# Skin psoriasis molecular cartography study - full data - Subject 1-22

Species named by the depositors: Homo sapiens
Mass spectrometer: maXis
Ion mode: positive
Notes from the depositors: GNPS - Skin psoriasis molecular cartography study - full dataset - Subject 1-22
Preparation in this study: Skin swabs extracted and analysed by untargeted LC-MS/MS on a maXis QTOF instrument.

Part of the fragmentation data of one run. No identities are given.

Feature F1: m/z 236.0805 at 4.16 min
Tall (25-100%) at m/z 236.0797.
Medium (5-25%) at m/z 107.0474,117.0704,127.0708,128.0767,145.0233,146.9749,155.0708,159.0291,173.1137,181.0414,192.0917,196.1188,200.0835,217.1149,217.9623,218.1073,219.1055,219.1437,229.0772.

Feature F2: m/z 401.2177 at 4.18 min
Tall (25-100%) at m/z 125.0936,157.0854,303.0708,367.2428,401.2214.
Medium (5-25%) at m/z 111.0811,112.0806,135.0768,147.1123,151.8077,154.0941,165.1282,175.0967,190.1212,191.1121,211.1717,213.0565,213.1102,215.1275,223.0782,227.1282,245.1353,249.1187,266.2003,273.1834,275.0595,319.0647,365.2251.

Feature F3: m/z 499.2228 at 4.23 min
Tall (25-100%) at m/z 261.1085,499.2168.
Medium (5-25%) at m/z 131.9048,136.8314,181.0654,191.1038,191.1395,211.0705,214.1896,243.1578,262.1142,263.1068,285.0998,290.0961,290.1503,296.2365,299.1210,302.2587,328.1551,389.1973,390.2019,396.2254,407.3025,409.1944,442.0854,443.2272,443.2816,497.2683.

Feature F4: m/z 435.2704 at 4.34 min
Tall (25-100%) at m/z 149.0574,208.0848,239.1232,263.1602,291.1977,417.2586,433.2126,435.2707.
Medium (5-25%) at m/z 95.0891,108.9190,109.0995,167.0677,169.0780,210.9984,231.1670,233.0467,235.1283,243.0587,245.1397,257.1546,273.1670,295.1495,340.3925,358.1274,377.1346,378.2279,389.0681,421.2415.

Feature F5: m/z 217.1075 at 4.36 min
Tall (25-100%) at m/z 90.9764,97.9897,111.0791,115.0487,127.1137,141.1320,155.0780,173.0819,201.1478,217.1059.
Medium (5-25%) at m/z 175.0863.

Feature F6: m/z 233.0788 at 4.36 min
Tall (25-100%) at m/z 95.0872,107.0844,111.0393,113.0531,129.0596,155.0731,173.0791,201.0775,217.1093,218.1092,224.1217,233.0783.
Medium (5-25%) at m/z 225.0602.

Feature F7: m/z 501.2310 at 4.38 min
Tall (25-100%) at m/z 501.2308.
Medium (5-25%) at m/z 109.1016,127.1089,129.0867,137.0641,139.1105,166.0902,174.0461,174.1353,209.0825,217.1061,219.0996,223.1317,239.1140,241.1441,261.1156,281.1750,287.1310,381.2069,387.1491,405.1111,428.3091,452.1741,463.2948,463.3116,467.2921,481.2805,499.2483.

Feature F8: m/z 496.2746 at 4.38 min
Tall (25-100%) at m/z 89.0582,99.0829,111.0439,155.0730,157.0860,163.0808,171.1055,173.0980,211.0880,214.1112,215.1509,229.1374,263.1508,271.1501,359.2701,385.1997,391.0941,417.2097,434.2085,446.6912,448.2092,461.1505,463.2575,471.1251,475.3026,484.5220,493.3196,494.3055.

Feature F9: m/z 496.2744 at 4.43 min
Tall (25-100%) at m/z 99.0454,111.0438,151.0787,155.0723,156.0723,157.0878,173.0794,199.0960,201.1134,217.1070,244.1075,261.1314,263.1487,273.1064,414.3421,416.1002,417.2096,419.1715,433.2113,479.2511,481.2436,493.3143,496.2679.
Medium (5-25%) at m/z 239.0956,262.1411,264.1611,434.2335,459.2913.

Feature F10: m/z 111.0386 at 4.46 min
Tall (25-100%) at m/z 81.9349,87.0064,88.0219,100.0271.

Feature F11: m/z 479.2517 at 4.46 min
Tall (25-100%) at m/z 106.0480,107.0556,111.0397,131.0819,137.0580,145.1106,147.1119,163.0376,171.8344,184.0793,184.1063,190.1158,191.1395,239.1262,245.0680,293.1821,297.1200,308.1830,329.1318,377.2349,396.2769,399.2028,443.2566,445.2510,451.2276,458.2009,477.2738,479.2465.

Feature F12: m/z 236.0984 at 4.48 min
Tall (25-100%) at m/z 97.0983,102.0554,149.0695,153.0250,159.0793,162.1681,167.0215,174.0907,184.9894,189.1139,195.1040,201.0464,218.1091,227.0592.
Medium (5-25%) at m/z 145.8396,203.1264.
